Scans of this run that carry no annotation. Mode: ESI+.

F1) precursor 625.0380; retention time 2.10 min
mass = { 622.0289, 623.0322, 540.0058, 477.9899, 558.0173 };
rel = { 100, 20, 11, 4, 4 };

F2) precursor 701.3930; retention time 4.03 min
mass = { 701.3939, 644.0161, 622.0294 };
rel = { 100, 10, 6 };

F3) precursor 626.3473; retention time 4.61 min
mass = { 623.0319, 624.0339, 541.0078, 626.3490, 559.0205, 622.0286, 478.9915, 540.0084, 477.9907 };
rel = { 100, 26, 13, 7, 5, 4, 4, 4, 3 };

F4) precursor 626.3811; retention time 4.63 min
mass = { 623.0316, 624.0329, 541.0095, 559.0148, 478.9911, 622.0272, 477.9937 };
rel = { 100, 24, 11, 4, 4, 4, 3 };

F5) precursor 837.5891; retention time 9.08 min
mass = { 837.5897, 652.5964, 653.6019 };
rel = { 100, 10, 5 };

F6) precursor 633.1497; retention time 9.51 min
mass = { 633.1492, 631.4804 };
rel = { 100, 3 };

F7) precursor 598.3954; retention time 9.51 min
mass = { 598.3998, 597.5714, 598.5669 };
rel = { 100, 10, 7 };

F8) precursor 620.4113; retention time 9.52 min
mass = { 540.0041, 558.0184, 477.9902, 475.9942, 455.9882, 393.9698, 541.0078, 413.9781, 620.4102, 331.9535, 415.9736, 351.9631, 289.9414, 457.9815, 478.9912, 602.0165, 311.9462, 333.9479, 247.9331, 353.9590, 456.9886, 204.9730, 559.0251, 329.9548, 476.9926, 125.9900 };
rel = { 100, 36, 35, 23, 22, 18, 13, 13, 11, 10, 8, 7, 5, 5, 4, 4, 4, 4, 3, 3, 3, 3, 3, 3, 3, 3 };

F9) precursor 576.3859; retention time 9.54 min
mass = { 576.3839, 573.4099 };
rel = { 100, 4 };

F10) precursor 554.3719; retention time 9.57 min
mass = { 554.3719, 551.6337, 552.6319 };
rel = { 100, 4, 3 };

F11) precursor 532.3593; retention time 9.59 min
mass = { 532.3569, 529.4153 };
rel = { 100, 3 };

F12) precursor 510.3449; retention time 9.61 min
mass = { 510.3438 };
rel = { 100 };

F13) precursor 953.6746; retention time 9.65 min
mass = { 953.6750, 184.0717 };
rel = { 100, 5 };

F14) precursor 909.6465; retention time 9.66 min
mass = { 909.6514 };
rel = { 100 };

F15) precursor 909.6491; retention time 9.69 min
mass = { 909.6504, 306.9808 };
rel = { 100, 5 };

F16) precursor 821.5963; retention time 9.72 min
mass = { 821.5960, 184.0748, 640.6087, 633.5778, 185.0745 };
rel = { 100, 11, 4, 4, 3 };

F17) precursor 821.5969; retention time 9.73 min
mass = { 821.5994, 184.0751, 633.5819, 764.5945, 640.6027 };
rel = { 100, 16, 5, 4, 3 };

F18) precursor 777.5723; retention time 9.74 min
mass = { 777.5684, 184.0737, 185.0775 };
rel = { 100, 83, 7 };

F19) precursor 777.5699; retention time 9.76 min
mass = { 184.0737, 777.5690, 185.0788, 775.6685, 125.0008 };
rel = { 100, 71, 9, 4, 3 };

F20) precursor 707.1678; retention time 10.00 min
mass = { 707.1698, 707.4664 };
rel = { 100, 4 };

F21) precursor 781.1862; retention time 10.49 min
mass = { 781.1877, 184.0728, 777.5802 };
rel = { 100, 6, 3 };

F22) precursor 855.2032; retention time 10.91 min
mass = { 855.2068, 801.6842 };
rel = { 100, 5 };

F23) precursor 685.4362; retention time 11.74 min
mass = { 685.4360 };
rel = { 100 };

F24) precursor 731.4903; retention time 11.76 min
mass = { 687.4424, 686.4388, 688.4446, 689.4474, 69.0480, 551.3506 };
rel = { 100, 22, 21, 4, 4, 3 };

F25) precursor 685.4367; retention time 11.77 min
mass = { 685.4368 };
rel = { 100 };

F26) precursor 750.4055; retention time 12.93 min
mass = { 709.3810, 710.3846, 711.3813, 712.3833 };
rel = { 100, 64, 57, 20 };

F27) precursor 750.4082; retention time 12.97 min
mass = { 709.3818, 711.3789, 710.3874, 712.3851 };
rel = { 100, 47, 44, 18 };

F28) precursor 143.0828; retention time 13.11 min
mass = { 121.9666, 62.9312, 131.9622, 103.9559 };
rel = { 100, 41, 30, 4 };

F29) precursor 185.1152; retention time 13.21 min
mass = { 148.9620, 113.9638, 116.9720, 118.9434, 97.9696, 136.9527, 150.9574, 131.9745, 130.9657, 90.9486, 71.9308, 72.9389, 126.9672, 118.9669, 141.9587, 112.9553, 55.9376, 128.9379, 159.9684, 100.9431, 114.9584, 56.9450, 158.9573, 132.9690, 89.9407, 88.9333, 132.9492, 59.9325, 57.9382, 105.9354, 115.9649, 106.9443, 117.9781, 102.9549, 108.9579, 115.9450 };
rel = { 100, 89, 85, 76, 44, 36, 33, 33, 33, 29, 28, 27, 26, 26, 26, 25, 23, 19, 17, 16, 14, 13, 13, 11, 10, 8, 8, 8, 8, 8, 7, 7, 6, 6, 6, 6 };

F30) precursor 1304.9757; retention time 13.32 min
mass = { 701.9617, 703.9579, 702.9634, 1304.9701, 711.9515, 704.9628, 713.9588 };
rel = { 100, 46, 15, 13, 8, 6, 5 };

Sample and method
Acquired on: maXis
This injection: run type: blank; method: C18 reverse phase UHPLC, maXis Impact HD, ESI positive
Project: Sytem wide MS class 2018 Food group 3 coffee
